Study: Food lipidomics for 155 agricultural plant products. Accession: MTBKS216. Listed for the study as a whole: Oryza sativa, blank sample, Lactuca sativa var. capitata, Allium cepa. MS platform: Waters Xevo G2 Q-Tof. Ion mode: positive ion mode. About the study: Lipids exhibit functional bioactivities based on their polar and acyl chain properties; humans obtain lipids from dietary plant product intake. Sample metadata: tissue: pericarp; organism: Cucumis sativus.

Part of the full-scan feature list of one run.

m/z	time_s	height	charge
199.166	473	5.4e2	-
427.368	473	5.4e2	-
899.043	473	5.2e2	-
450.357	473	4.6e2	-
607.539	473	3.9e2	-
693.434	475	5.3e2	-
806.717	475	4.6e2	-
671.469	475	3.6e2	-
410.383	477	7.5e2	-
795.733	477	6.1e2	-
1002.850	477	3.6e2	-
1000.844	478	1.6e3	-
958.809	478	7.3e2	-
950.808	478	6.6e2	-
573.489	478	5.5e2	-
171.149	478	5.3e2	-
207.163	478	4.7e2	-
716.524	478	4.6e2	-
155.115	478	4.3e2	-
708.643	478	3.6e2	-
907.523	480	5.5e2	-
689.621	480	4.7e2	-
901.729	481	1.1e3	-
832.729	481	1.0e3	-
795.718	481	7.8e2	-
968.826	481	5.0e2	-
695.459	481	4.8e2	-
970.814	481	4.2e2	-
834.736	481	3.5e2	-
1012.857	482	7.8e2	-
859.745	482	7.4e2	-
953.780	482	4.0e2	-
710.486	483	7.6e2	-
301.210	483	4.6e2	-
279.164	483	4.3e2	-
573.477	483	4.3e2	-
190.957	484	8.4e2	-
1131.315	484	5.6e2	-
778.548	484	3.6e2	-
575.496	484	5.0e2	-
820.740	485	1.6e3	-
782.726	485	1.6e3	1
658.615	485	1.3e3	1
858.765	485	1.1e3	-
1129.319	485	7.6e2	-
1128.326	485	5.4e2	-
691.498	485	5.3e2	-
967.834	485	4.7e2	-
823.757	485	4.6e2	-
1012.845	486	1.4e3	-
1013.862	486	9.5e2	-
860.759	486	3.7e2	-
966.814	486	1.1e3	1
821.733	486	1.1e3	-
910.788	486	8.1e2	-
1026.866	486	5.0e2	-
689.480	486	4.8e2	-
861.767	486	4.5e2	-
984.817	486	4.3e2	-
954.826	486	3.9e2	-
780.662	486	3.5e2	-
758.560	487	8.0e2	1
708.672	487	7.4e2	-
713.486	487	6.6e2	-
1130.275	487	3.9e2	-
824.773	487	3.6e2	-
142.122	487	3.6e2	-
700.646	487	4.9e2	-
717.440	487	3.9e2	-
767.663	488	5.9e2	-
745.648	488	3.8e2	-
338.340	488	3.7e2	-
1069.363	488	5.5e2	1
893.539	488	4.8e2	-
427.376	488	3.9e2	-
746.676	489	1.4e3	-
773.525	489	1.0e3	-
710.683	489	5.4e2	-
217.108	489	5.3e2	-
917.702	489	4.0e2	1
939.842	490	1.6e3	-
1240.988	490	1.4e3	1
937.775	490	8.6e2	-
864.809	490	6.9e2	-
780.549	490	5.8e2	-
902.749	490	4.6e2	-
808.736	491	1.6e3	-
926.840	491	8.0e2	-
771.516	491	6.6e2	1
773.544	491	6.5e2	-
695.458	491	5.8e2	-
711.479	491	5.1e2	-
407.379	491	5.1e2	-
139.123	491	4.9e2	-
1070.331	491	4.5e2	-
850.773	491	4.0e2	-
766.639	491	6.4e2	-
538.447	491	6.2e2	-
890.045	491	4.3e2	-
129.103	491	4.1e2	-
408.370	491	4.1e2	-
724.695	491	3.9e2	-
664.620	491	3.9e2	-
411.394	491	3.6e2	-
928.765	491	5.7e2	-
774.516	491	4.4e2	-
927.811	491	3.8e2	-
895.555	491	3.6e2	-
966.826	492	1.6e3	1
707.647	492	1.5e3	-
864.789	492	1.4e3	1
689.615	492	1.4e3	-
407.362	492	9.1e2	-
664.599	492	8.8e2	-
903.776	492	7.2e2	1
128.111	492	5.7e2	-
880.802	492	5.3e2	-
862.762	492	3.7e2	-
1007.865	492	3.5e2	-
962.853	493	9.6e2	-
663.617	493	9.0e2	-
852.718	493	9.0e2	1
963.822	493	5.9e2	-
976.853	493	5.0e2	1
861.781	493	3.9e2	-
188.959	494	1.2e3	-
916.784	494	1.1e3	1
691.508	494	6.6e2	-
809.747	494	6.1e2	-
867.688	494	6.0e2	-
673.485	494	5.5e2	-
920.787	494	4.3e2	-
964.844	494	4.0e2	-
155.123	494	3.8e2	-
391.278	495	1.3e3	-
902.792	495	1.0e3	1
894.697	495	8.2e2	-
860.766	495	6.7e2	-
876.811	495	4.0e2	-
988.845	496	1.3e3	1
1002.856	496	7.4e2	-
575.497	496	5.1e2	-
894.526	496	4.5e2	-
171.138	496	4.2e2	-
427.370	497	4.2e2	-
129.107	497	4.1e2	-
878.740	498	1.3e3	1
928.812	498	8.5e2	1
190.960	498	8.0e2	-
758.562	498	5.4e2	-
710.470	498	1.1e3	-
870.751	498	4.2e2	-
778.534	498	4.0e2	-
834.749	499	1.2e3	1
707.628	499	7.0e2	-
183.148	499	4.6e2	-
733.659	499	4.2e2	-
717.516	499	3.8e2	-
809.721	499	3.6e2	-
155.119	499	5.0e2	-
718.652	500	6.2e2	-
808.745	500	5.5e2	-
142.125	500	3.5e2	-
170.129	500	1.6e3	-
939.794	500	8.6e2	-
716.509	500	6.0e2	-
893.523	500	5.6e2	-
782.562	500	3.8e2	-
392.289	500	3.6e2	-
714.677	500	1.1e3	-
941.846	500	4.1e2	-
746.663	501	1.5e3	-
655.602	501	5.2e2	-
693.448	501	4.5e2	-
714.668	502	1.3e3	-
713.645	502	1.2e3	-
732.665	502	9.5e2	-
904.749	502	9.0e2	-
834.735	502	8.3e2	-
149.019	502	6.4e2	-
155.116	502	5.6e2	-
954.817	502	5.5e2	-
894.547	502	5.4e2	-
700.651	502	4.8e2	-
674.647	502	3.9e2	-
912.800	503	8.2e2	-
1391.242	503	6.6e2	1
711.480	503	4.7e2	-
191.187	503	4.6e2	-
719.658	503	3.5e2	-
688.600	504	1.6e3	1
903.729	504	1.6e3	-
823.752	504	1.4e3	-
747.680	504	1.2e3	-
1014.850	504	8.8e2	-
149.929	504	8.2e2	-
709.592	504	7.0e2	1
167.035	504	4.6e2	-
927.812	504	1.6e3	-
690.505	504	1.5e3	-
745.650	504	8.4e2	-
217.195	504	8.1e2	-
968.835	504	8.0e2	-
411.389	504	6.4e2	-
690.632	504	5.9e2	-
919.722	504	4.9e2	-
151.127	504	4.6e2	-
1014.867	506	9.6e2	-
966.850	506	5.7e2	1
994.847	506	5.1e2	-
689.474	506	3.7e2	-
545.503	506	1.1e3	-
756.547	506	7.3e2	-
861.764	506	7.1e2	-
927.863	506	6.9e2	-
804.753	506	6.0e2	-
928.838	506	5.8e2	-
994.824	506	5.8e2	-
711.467	506	4.8e2	-
562.536	506	4.6e2	-
953.861	506	4.5e2	-
968.894	506	3.9e2	1
687.605	506	3.6e2	-
954.876	507	3.8e2	-
758.579	507	3.7e2	-
393.353	507	3.6e2	-
207.162	507	5.0e2	-
155.121	507	4.5e2	-
716.514	507	3.8e2	-
707.656	508	1.0e3	-
886.794	508	1.0e3	1
864.794	508	9.5e2	1
190.956	508	8.8e2	-
1205.359	508	4.5e2	-
764.734	508	3.8e2	-
717.441	508	3.4e2	-
860.770	508	1.2e3	-
111.090	508	4.3e2	-
780.546	508	7.5e2	-
171.146	508	7.2e2	-
427.377	508	6.3e2	-
691.623	508	5.4e2	-
171.151	508	5.1e2	-
835.766	508	4.5e2	-
995.896	509	4.1e2	-
716.536	509	4.0e2	-
928.823	509	3.6e2	-
1269.001	509	8.7e2	-
217.195	509	8.5e2	-
887.761	509	6.2e2	-
392.288	509	6.2e2	-
746.649	509	5.9e2	-
714.476	509	3.5e2	-
887.808	510	6.5e2	-
695.461	510	5.6e2	-
863.784	510	1.1e3	-
978.853	510	6.9e2	-
869.701	510	6.7e2	1
855.729	510	4.6e2	-
795.490	510	4.3e2	-
922.801	510	4.3e2	-
862.786	511	1.2e3	-
1269.029	511	8.9e2	-
708.644	511	7.2e2	-
919.815	511	7.2e2	-
125.111	511	5.8e2	-
797.736	511	5.1e2	-
964.850	512	1.1e3	-
872.572	512	7.7e2	-
411.386	512	7.2e2	-
190.959	512	7.0e2	-
1143.377	512	5.6e2	-
575.501	512	4.8e2	-
1144.363	512	3.7e2	-
205.194	512	3.7e2	-
757.546	512	3.6e2	-
966.831	512	8.7e2	-
537.444	512	7.2e2	-
918.826	512	7.0e2	-
1393.241	512	6.3e2	-
745.662	512	5.5e2	-
904.809	512	5.4e2	1
780.566	512	5.2e2	-
715.420	512	4.9e2	-
852.800	512	4.3e2	-
715.507	512	4.0e2	-
811.757	513	1.0e3	-
966.845	513	9.1e2	-
965.825	513	6.9e2	-
756.558	513	6.2e2	-
711.485	513	4.9e2	-
217.192	513	8.7e2	-
838.775	513	7.1e2	1
301.215	513	6.5e2	-
709.666	513	3.7e2	-
137.107	513	3.7e2	-
1050.917	513	3.4e2	-
718.641	514	5.6e2	-
199.168	514	4.9e2	-
812.773	514	3.6e2	-
837.794	514	3.5e2	-
811.745	514	1.1e3	-
1378.224	514	5.6e2	-
710.686	514	5.6e2	-
717.429	514	3.9e2	-
824.766	515	8.0e2	-
878.791	515	6.1e2	-
711.464	515	3.6e2	-
732.652	515	1.6e3	-
686.647	515	7.9e2	-
689.489	515	6.6e2	-
927.824	515	6.3e2	-
393.352	515	5.8e2	-
695.577	515	4.8e2	-
796.740	515	3.9e2	-
879.748	515	3.8e2	-
536.428	516	1.5e3	-
686.637	516	8.8e2	-
747.668	516	8.2e2	-
731.635	516	6.9e2	-
1363.202	516	5.4e2	1
917.859	516	3.6e2	-
675.595	516	9.0e2	-
183.150	516	8.0e2	-
691.521	516	6.0e2	-
279.157	516	5.0e2	-
708.638	516	3.8e2	-
1051.920	516	3.6e2	-
926.844	517	9.6e2	1
872.586	517	7.8e2	-
969.914	517	5.5e2	1
693.639	517	5.0e2	-
782.555	517	4.4e2	-
715.511	517	4.0e2	-
892.822	518	1.1e3	-
872.567	518	7.9e2	-
695.564	518	5.6e2	-
912.797	518	4.9e2	-
779.503	518	4.6e2	-
125.109	518	4.4e2	-
664.609	518	7.0e2	-
710.492	518	5.0e2	-
665.621	518	3.9e2	-
407.366	519	9.5e2	-
1037.899	519	8.4e2	-
941.838	519	7.1e2	-
167.035	519	5.1e2	-
954.873	519	3.7e2	-
155.116	519	8.1e2	-
967.880	519	7.4e2	-
960.821	519	6.1e2	-
156.140	519	4.9e2	-
997.884	519	4.4e2	-
575.496	519	4.3e2	-
734.677	519	4.1e2	-
968.899	520	1.2e3	-
879.734	520	6.3e2	-
716.524	520	5.3e2	-
959.811	520	4.4e2	-
781.559	520	3.7e2	-
942.861	520	8.5e2	-
928.839	520	7.9e2	-
1035.883	520	5.9e2	1
709.577	520	5.6e2	-
904.825	520	5.5e2	-
717.442	520	3.8e2	-
338.342	520	3.7e2	-
710.676	521	1.1e3	-
756.571	521	7.0e2	-
944.841	521	5.7e2	-
688.609	522	1.0e3	1
943.852	522	8.4e2	-
745.645	522	6.2e2	-
713.500	522	6.1e2	-
905.738	522	4.3e2	1
793.506	522	4.1e2	-
942.817	523	9.0e2	-
1395.257	523	5.3e2	-
842.766	523	5.1e2	-
758.563	523	5.0e2	-
864.794	523	4.8e2	-
894.564	523	4.3e2	-
749.705	523	3.5e2	-
863.779	524	7.7e2	-
205.189	524	4.7e2	-
687.607	525	1.5e3	-
862.787	525	1.0e3	-
217.192	525	7.1e2	-
191.179	525	6.5e2	-
183.151	525	5.6e2	-
745.662	525	5.6e2	-
661.592	526	1.6e3	-
1379.229	526	1.6e3	-
679.599	526	1.5e3	-
710.473	526	8.5e2	-
1377.235	526	6.8e2	1
1394.261	526	6.4e2	-
151.123	526	5.7e2	-
951.838	527	1.5e3	-
170.130	527	1.2e3	-
